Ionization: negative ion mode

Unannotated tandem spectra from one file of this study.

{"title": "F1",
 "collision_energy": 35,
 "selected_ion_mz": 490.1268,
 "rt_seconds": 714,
 "peaks": [[212.0018, 100], [213.0054, 6], [232.8740, 5], [234.8693, 3], [255.1345, 2], [294.8483, 46], [294.9737, 2], [314.9421, 2], [315.0151, 2], [357.8024, 10], [370.0772, 6], [371.0982, 2], [391.7667, 2], [392.0596, 2], [392.7769, 2], [393.0802, 6], [409.8901, 6], [411.2128, 4], [425.8856, 4], [443.9021, 4], [445.0788, 2], [455.0024, 2]]}

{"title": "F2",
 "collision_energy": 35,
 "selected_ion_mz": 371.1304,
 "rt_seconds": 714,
 "peaks": [[113.0343, 1], [175.0406, 3], [193.0529, 1], [195.0814, 100], [196.0851, 6]]}

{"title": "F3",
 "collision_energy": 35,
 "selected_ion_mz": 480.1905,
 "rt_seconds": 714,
 "peaks": [[149.0584, 1], [150.0665, 5], [172.0506, 1], [193.0498, 3], [194.0605, 38], [195.0640, 3], [198.0323, 11], [216.0445, 100], [217.0483, 7], [263.1350, 24], [264.1388, 2], [360.1005, 2], [401.0532, 2], [421.2072, 2], [434.1502, 4], [434.9955, 2], [437.0121, 4]]}

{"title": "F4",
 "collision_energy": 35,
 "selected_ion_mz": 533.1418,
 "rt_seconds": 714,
 "peaks": [[194.0452, 2], [338.0876, 100], [339.0908, 12], [486.9824, 3], [496.9373, 2]]}

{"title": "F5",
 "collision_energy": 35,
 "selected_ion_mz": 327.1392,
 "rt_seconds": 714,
 "peaks": [[95.0221, 9], [99.0174, 7], [113.0344, 100], [129.0308, 19], [137.1095, 40], [145.0748, 8], [157.0284, 40], [175.0407, 28], [190.9460, 8], [193.0529, 7], [234.0372, 6], [251.1158, 22], [260.0485, 10], [263.9845, 6], [267.1121, 49], [268.1154, 6], [282.0318, 10], [291.1141, 12], [309.1266, 65], [309.1747, 57], [310.1296, 6], [310.1777, 5]]}

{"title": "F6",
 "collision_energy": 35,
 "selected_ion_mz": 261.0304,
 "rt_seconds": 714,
 "peaks": [[96.9673, 2], [119.0595, 3], [135.0560, 3], [163.0536, 2], [166.0410, 2], [180.0817, 11], [181.0656, 100], [182.0694, 8], [199.0239, 42], [200.0277, 3], [215.0205, 14], [216.0243, 1], [216.0465, 1], [216.1509, 4]]}

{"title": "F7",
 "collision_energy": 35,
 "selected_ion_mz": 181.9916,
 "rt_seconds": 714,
 "peaks": [[59.0134, 4], [61.9702, 2], [71.0135, 4], [72.9925, 2], [89.0240, 3], [101.0241, 10], [121.0291, 7], [135.0448, 15], [136.9832, 3], [137.0602, 2], [138.0556, 3], [138.0920, 3], [139.0761, 8], [163.0397, 100], [163.0607, 9], [164.0429, 11], [165.0430, 3], [165.0551, 3], [166.0268, 34], [166.0462, 22], [167.0301, 4], [167.0475, 2]]}

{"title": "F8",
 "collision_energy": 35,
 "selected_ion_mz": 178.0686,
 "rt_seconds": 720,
 "peaks": [[133.9878, 100], [134.9607, 2], [135.0358, 2]]}

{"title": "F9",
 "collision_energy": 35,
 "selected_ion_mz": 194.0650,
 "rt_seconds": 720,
 "peaks": [[150.0628, 100], [150.9439, 1], [150.9875, 2]]}

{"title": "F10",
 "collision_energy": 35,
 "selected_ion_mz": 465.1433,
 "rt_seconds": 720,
 "peaks": [[175.0390, 1], [289.0983, 1], [397.1487, 100], [398.0299, 1], [398.1526, 15], [419.1342, 1]]}

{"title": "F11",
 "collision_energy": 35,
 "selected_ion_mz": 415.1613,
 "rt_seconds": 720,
 "peaks": [[153.0915, 16], [175.0242, 25], [181.9911, 9], [193.0349, 85], [203.1072, 21], [219.8448, 8], [220.1103, 10], [239.0915, 10], [261.0611, 100], [262.0648, 11], [282.9336, 31], [317.1389, 10], [318.9103, 35], [340.0932, 8], [347.0659, 12], [348.0399, 18], [355.1388, 8], [370.1480, 8], [379.1391, 48], [396.9807, 38], [397.1499, 90], [398.1567, 11]]}

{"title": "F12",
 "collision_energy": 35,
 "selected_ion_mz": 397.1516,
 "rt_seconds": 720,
 "peaks": [[113.0353, 67], [114.0386, 3], [129.0318, 3], [157.0294, 5], [175.0416, 100], [176.0451, 5], [187.0253, 4], [193.0539, 5], [206.0783, 5], [220.0825, 4], [221.1032, 52], [222.1064, 4], [236.0007, 2], [255.1119, 12], [351.0373, 3], [354.0385, 3], [354.0662, 2], [361.1842, 19], [367.1380, 46], [369.9667, 4], [379.1391, 17], [380.1431, 2]]}

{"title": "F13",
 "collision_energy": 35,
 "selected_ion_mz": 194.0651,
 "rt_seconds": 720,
 "peaks": [[150.0050, 100]]}

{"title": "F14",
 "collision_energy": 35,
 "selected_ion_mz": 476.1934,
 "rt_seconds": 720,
 "peaks": [[175.0245, 29], [212.0018, 11], [219.8449, 8], [260.8729, 5], [294.9739, 5], [299.8893, 23], [300.1236, 8], [300.1603, 11], [300.8921, 16], [301.0364, 9], [301.0707, 6], [301.8863, 100], [357.1177, 11], [379.9995, 36], [407.9557, 8], [430.1111, 6], [438.9760, 12], [439.9188, 9], [439.9791, 10], [440.0104, 6], [440.9735, 14], [458.1821, 6]]}

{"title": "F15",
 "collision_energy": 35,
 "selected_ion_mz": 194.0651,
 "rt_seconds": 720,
 "peaks": [[149.9794, 100], [149.9840, 17]]}

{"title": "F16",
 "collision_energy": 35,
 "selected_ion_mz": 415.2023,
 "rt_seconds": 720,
 "peaks": [[113.0367, 6], [153.1082, 10], [175.0433, 23], [193.0556, 66], [203.1289, 15], [220.1332, 9], [239.1172, 15], [261.0882, 80], [262.0914, 9], [282.9626, 10], [317.1717, 7], [318.9427, 13], [347.0239, 11], [347.1690, 7], [348.0747, 100], [348.1823, 7], [370.0586, 7], [379.1771, 37], [397.0214, 13], [397.1894, 76], [397.8990, 6], [398.1935, 11]]}

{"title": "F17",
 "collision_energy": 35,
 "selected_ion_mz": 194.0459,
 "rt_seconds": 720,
 "peaks": [[150.0142, 100]]}

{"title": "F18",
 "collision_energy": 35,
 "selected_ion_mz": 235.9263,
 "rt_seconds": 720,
 "peaks": [[88.0388, 4], [101.9389, 100], [116.9261, 33], [124.0054, 4], [127.0489, 5], [146.9284, 9], [152.9143, 4], [153.0159, 3], [153.0524, 2], [156.8911, 6], [156.9927, 7], [191.0648, 14], [191.0767, 7], [192.0619, 5], [193.0817, 8], [193.0930, 3], [199.8461, 3], [209.9325, 3], [217.0441, 4], [218.8613, 8], [218.8748, 3], [219.0593, 4]]}

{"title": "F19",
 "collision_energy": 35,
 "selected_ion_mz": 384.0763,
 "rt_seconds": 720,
 "peaks": [[137.0238, 7], [216.9807, 100], [217.9841, 5], [264.0874, 6], [337.0226, 2]]}

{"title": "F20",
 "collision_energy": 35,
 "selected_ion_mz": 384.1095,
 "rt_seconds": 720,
 "peaks": [[137.0344, 6], [216.9987, 100], [218.0026, 6], [264.1100, 3]]}

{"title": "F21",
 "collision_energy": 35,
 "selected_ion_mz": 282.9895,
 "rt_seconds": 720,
 "peaks": [[145.0610, 1], [187.0060, 2], [216.0273, 3], [236.9834, 74], [237.9868, 4], [239.8615, 2], [247.9644, 2], [254.9940, 1], [264.9784, 100], [265.1057, 2], [265.9817, 7]]}

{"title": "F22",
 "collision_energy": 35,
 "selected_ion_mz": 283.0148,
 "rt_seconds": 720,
 "peaks": [[145.0739, 3], [173.0365, 1], [182.0671, 2], [187.0229, 2], [216.0466, 5], [237.0046, 74], [238.0082, 5], [238.9651, 3], [247.9871, 2], [265.0022, 100], [265.1307, 2], [266.0057, 8]]}

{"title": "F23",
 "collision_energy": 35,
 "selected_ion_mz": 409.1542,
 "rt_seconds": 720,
 "peaks": [[113.0235, 8], [157.0136, 14], [175.0243, 23], [185.1175, 6], [193.0348, 9], [227.9353, 7], [268.0612, 10], [308.0534, 19], [321.0848, 11], [333.1372, 16], [334.0327, 19], [347.0644, 16], [349.1321, 57], [350.1351, 9], [363.9895, 16], [365.0749, 100], [366.0779, 16], [373.1321, 8], [390.1304, 25], [391.0541, 33], [391.1427, 58], [392.1449, 7]]}

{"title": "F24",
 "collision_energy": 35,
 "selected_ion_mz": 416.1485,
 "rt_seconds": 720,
 "peaks": [[113.0238, 4], [141.0107, 7], [157.0136, 10], [167.0263, 4], [175.0242, 16], [193.0349, 6], [195.0213, 11], [241.1077, 5], [255.0427, 5], [279.9190, 4], [298.1211, 7], [299.0322, 5], [310.1211, 6], [317.0428, 26], [318.0462, 3], [320.9073, 3], [348.0397, 100], [349.0430, 15], [370.0216, 7], [397.1496, 5], [398.1368, 82], [399.1407, 10]]}

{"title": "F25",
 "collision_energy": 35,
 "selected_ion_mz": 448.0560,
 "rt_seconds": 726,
 "peaks": [[175.0244, 18], [193.0348, 14], [212.0018, 100], [213.0056, 29], [213.9975, 10], [227.9360, 18], [232.8743, 18], [234.8691, 25], [252.8425, 10], [254.8564, 8], [271.1550, 22], [314.8274, 13], [315.8354, 10], [350.0882, 26], [368.0074, 8], [379.7947, 12], [389.7708, 10], [401.9950, 16], [402.9989, 64], [404.9625, 12], [411.9970, 9], [429.1769, 11]]}

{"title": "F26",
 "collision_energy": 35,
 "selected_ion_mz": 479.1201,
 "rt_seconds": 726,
 "peaks": [[175.0241, 5], [181.9907, 3], [259.0977, 1], [284.9682, 7], [289.0712, 4], [302.1053, 3], [303.0869, 100], [304.0904, 13], [367.1033, 2], [388.8440, 3], [389.0851, 3], [393.1734, 3], [416.1385, 1], [421.0083, 1]]}

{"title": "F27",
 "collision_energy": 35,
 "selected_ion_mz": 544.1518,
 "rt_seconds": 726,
 "peaks": [[164.0205, 8], [165.0285, 17], [175.0414, 14], [193.0689, 19], [194.0726, 4], [279.0710, 11], [283.0158, 3], [340.0692, 3], [341.0765, 8], [349.1105, 3], [367.1382, 100], [368.1033, 99], [368.1418, 37], [369.1066, 11], [369.1442, 3], [444.1284, 9], [462.1372, 25], [463.1415, 6], [482.1449, 10], [524.1432, 4], [526.1386, 51], [527.1417, 10]]}

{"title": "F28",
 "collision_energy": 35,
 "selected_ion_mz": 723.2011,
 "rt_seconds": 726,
 "peaks": [[372.0693, 13], [427.2165, 4], [540.1501, 7], [603.2492, 16], [604.2524, 4], [612.1703, 4], [624.7594, 3], [625.2314, 100], [625.7632, 5], [626.2355, 21], [656.1682, 4]]}

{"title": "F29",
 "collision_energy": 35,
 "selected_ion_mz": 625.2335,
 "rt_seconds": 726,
 "peaks": [[185.0428, 34], [197.0063, 3], [229.0690, 10], [233.1026, 4], [273.0953, 50], [277.1289, 4], [317.1214, 13], [361.1477, 44], [362.1511, 4], [389.7698, 9], [412.7601, 4], [427.2179, 15], [429.7623, 6], [449.2000, 39], [450.2036, 5], [491.2105, 5], [507.2053, 7], [558.1611, 13], [565.2107, 100], [566.2143, 17], [607.2214, 43], [608.2245, 7]]}

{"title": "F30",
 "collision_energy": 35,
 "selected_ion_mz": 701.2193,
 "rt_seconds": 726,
 "peaks": [[350.0877, 3], [427.2180, 3], [499.1476, 12], [525.1632, 4], [528.1144, 2], [540.1505, 38], [568.1457, 8], [572.1405, 11], [581.1534, 2], [582.1614, 2], [599.1637, 5], [603.2498, 65], [603.7799, 3], [604.2535, 11], [612.1715, 26], [616.1667, 17], [630.1831, 5], [633.1074, 3], [656.1672, 6], [657.0064, 1], [657.1691, 100], [658.1772, 13]]}
